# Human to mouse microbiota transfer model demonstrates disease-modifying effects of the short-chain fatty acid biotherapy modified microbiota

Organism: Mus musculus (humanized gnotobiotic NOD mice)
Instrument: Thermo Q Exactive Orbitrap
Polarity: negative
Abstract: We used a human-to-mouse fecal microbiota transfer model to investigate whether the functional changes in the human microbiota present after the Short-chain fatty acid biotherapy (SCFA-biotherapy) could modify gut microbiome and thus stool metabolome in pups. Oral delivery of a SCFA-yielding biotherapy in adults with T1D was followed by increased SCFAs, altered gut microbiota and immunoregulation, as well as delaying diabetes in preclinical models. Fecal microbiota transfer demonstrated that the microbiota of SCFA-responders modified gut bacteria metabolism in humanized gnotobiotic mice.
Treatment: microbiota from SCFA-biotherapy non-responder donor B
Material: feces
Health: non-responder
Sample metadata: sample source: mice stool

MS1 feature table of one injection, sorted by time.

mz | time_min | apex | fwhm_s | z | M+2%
474.3328 | 4.89 | 7.5e5 | 9 | - | -
319.1312 | 4.91 | 1.7e6 | 14 | - | -
415.1866 | 4.91 | 1.6e6 | 12 | - | -
465.3230 | 4.91 | 1.6e6 | 6 | - | -
348.1924 | 4.91 | 1.4e6 | 8 | - | -
563.3220 | 4.91 | 1.4e6 | 8 | - | -
340.2122 | 4.91 | 1.3e6 | 10 | - | -
281.1149 | 4.91 | 7.7e5 | 25 | - | -
214.1083 | 4.92 | 2.4e6 | 7 | - | -
425.2899 | 4.92 | 2.3e6 | 6 | - | -
425.2189 | 4.92 | 2.2e6 | 9 | - | -
365.2329 | 4.92 | 1.9e6 | 10 | - | -
311.1619 | 4.92 | 1.9e6 | 14 | - | -
129.0920 | 4.92 | 1.8e6 | 6 | - | -
297.1707 | 4.92 | 1.7e6 | 7 | - | -
377.2908 | 4.92 | 1.7e6 | 12 | - | -
377.0872 | 4.92 | 1.5e6 | 24 | - | -
348.1574 | 4.92 | 1.5e6 | 9 | - | -
363.1539 | 4.92 | 1.5e6 | 12 | - | -
200.5940 | 4.92 | 1.4e6 | 8 | - | -
326.1720 | 4.92 | 1.4e6 | 21 | - | -
333.1471 | 4.92 | 1.4e6 | 8 | - | -
351.1818 | 4.92 | 1.3e6 | 9 | - | -
393.2644 | 4.92 | 1.2e6 | 6 | - | -
329.1971 | 4.92 | 1.2e6 | 12 | - | -
489.2718 | 4.92 | 1.1e6 | 5 | - | -
303.1813 | 4.92 | 1.1e6 | 10 | - | -
351.2178 | 4.92 | 9.8e5 | 6 | - | -
347.2070 | 4.92 | 7.5e5 | 7 | - | -
357.1671 | 4.94 | 2.9e6 | 13 | - | -
301.2008 | 4.94 | 2.6e6 | 6 | - | -
228.6341 | 4.94 | 2.5e6 | 5 | - | -
215.6174 | 4.94 | 2.2e6 | 9 | - | -
364.1879 | 4.94 | 2.1e6 | 10 | - | -
265.1442 | 4.94 | 2.1e6 | 7 | - | -
353.1966 | 4.94 | 2.0e6 | 5 | - | -
162.0230 | 4.94 | 1.9e6 | 11 | - | -
431.2516 | 4.94 | 1.9e6 | 5 | - | -
283.1308 | 4.94 | 1.9e6 | 5 | - | -
201.1132 | 4.94 | 1.9e6 | 6 | - | -
419.1838 | 4.94 | 1.8e6 | 5 | - | -
349.2010 | 4.94 | 1.7e6 | 10 | - | -
381.2279 | 4.94 | 1.6e6 | 8 | - | -
193.0703 | 4.94 | 1.6e6 | 8 | - | -
522.2440 | 4.94 | 1.6e6 | 11 | - | -
251.1214 | 4.94 | 1.5e6 | 6 | - | -
387.1525 | 4.94 | 1.5e6 | 6 | - | -
361.1398 | 4.94 | 1.5e6 | 11 | - | -
362.1739 | 4.94 | 1.4e6 | 4 | - | -
233.6041 | 4.94 | 1.4e6 | 11 | - | -
405.1614 | 4.94 | 1.3e6 | 8 | - | -
316.1664 | 4.94 | 1.3e6 | 6 | - | -
412.2393 | 4.94 | 1.3e6 | 5 | - | -
272.1356 | 4.94 | 1.3e6 | 5 | - | -
264.6236 | 4.94 | 1.3e6 | 5 | - | -
339.1800 | 4.94 | 1.2e6 | 8 | - | -
308.1134 | 4.94 | 1.2e6 | 22 | - | -
279.0871 | 4.94 | 1.2e6 | 21 | - | -
301.1645 | 4.94 | 1.0e6 | 11 | - | -
327.1568 | 4.94 | 1.0e6 | 7 | - | -
371.1832 | 4.94 | 1.0e6 | 11 | - | -
187.0974 | 4.94 | 9.9e5 | 6 | - | -
287.1623 | 4.94 | 9.3e5 | 6 | - | -
175.0975 | 4.94 | 9.0e5 | 7 | - | -
241.1448 | 4.94 | 8.8e5 | 12 | - | -
418.1898 | 4.94 | 8.7e5 | 11 | - | -
237.1242 | 4.94 | 8.5e5 | 35 | - | -
375.2019 | 4.94 | 8.3e5 | 11 | - | -
379.1884 | 4.94 | 8.1e5 | 11 | - | -
385.2227 | 4.95 | 2.9e6 | 6 | - | -
289.1114 | 4.95 | 2.4e6 | 15 | - | -
324.1573 | 4.95 | 2.3e6 | 8 | - | -
334.1770 | 4.95 | 2.2e6 | 5 | - | -
401.2174 | 4.95 | 2.1e6 | 10 | - | -
403.2024 | 4.95 | 2.1e6 | 6 | - | -
200.0928 | 4.95 | 2.0e6 | 11 | - | -
347.2439 | 4.95 | 1.9e6 | 7 | - | -
432.2418 | 4.95 | 1.9e6 | 7 | - | -
327.1806 | 4.95 | 1.9e6 | 6 | - | -
455.7303 | 4.95 | 1.8e6 | 5 | - | -
448.2371 | 4.95 | 1.8e6 | 5 | - | -
247.5986 | 4.95 | 1.6e6 | 5 | - | -
154.0622 | 4.95 | 1.6e6 | 7 | - | -
379.2116 | 4.95 | 1.6e6 | 7 | - | -
482.2878 | 4.95 | 1.4e6 | 5 | - | -
408.1489 | 4.95 | 1.4e6 | 5 | - | -
227.1037 | 4.95 | 1.3e6 | 5 | - | -
313.1654 | 4.95 | 1.2e6 | 8 | - | -
261.1708 | 4.95 | 1.2e6 | 5 | - | -
284.1133 | 4.95 | 1.2e6 | 11 | - | -
195.5878 | 4.95 | 1.2e6 | 6 | - | -
359.1826 | 4.95 | 1.2e6 | 7 | - | -
269.1143 | 4.95 | 1.2e6 | 4 | - | -
257.1139 | 4.95 | 1.2e6 | 6 | - | -
215.1112 | 4.95 | 1.1e6 | 11 | - | -
358.1975 | 4.95 | 1.1e6 | 24 | - | -
381.1910 | 4.95 | 1.1e6 | 5 | - | -
589.3083 | 4.95 | 1.1e6 | 10 | - | -
401.2404 | 4.95 | 1.0e6 | 6 | - | -
299.1861 | 4.95 | 1.0e6 | 6 | - | -
